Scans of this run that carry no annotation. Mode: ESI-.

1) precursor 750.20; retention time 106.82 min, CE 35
strong (>30%): 659.78 660.80 676.48 685.91 704.19 705.70 707.71 711.88 713.45 715.09 732.19
medium (5-30%): 543.67 589.97 687.66 688.62 691.95

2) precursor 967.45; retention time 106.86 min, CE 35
strong (>30%): 892.28 923.34 943.67 944.88
medium (5-30%): 821.30 823.83 852.91 887.92 893.49 903.07 921.41 922.42 934.84

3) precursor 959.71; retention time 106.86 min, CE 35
strong (>30%): 842.91 893.75 896.70 899.30 918.69
medium (5-30%): 667.82 831.51 833.21 841.68 846.46 869.58 900.72 913.41 915.52 941.59

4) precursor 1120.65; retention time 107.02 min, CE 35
strong (>30%): 1017.49 1030.28 1039.94 1076.22 1078.50
medium (5-30%): 1049.27

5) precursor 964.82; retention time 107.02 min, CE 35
strong (>30%): 874.58 876.07 905.90
medium (5-30%): 862.52 890.81 918.43 920.60

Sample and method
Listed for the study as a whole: Petroselinum crispum, blank sample
Acquired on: LTQ-FT (Thermo Fisher Scientific)
This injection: treatment: cultivation shelf grown; organism: Petroselinum crispum; tissue: root; cultivar: Paramount
Data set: LC-MS analysis of parsley
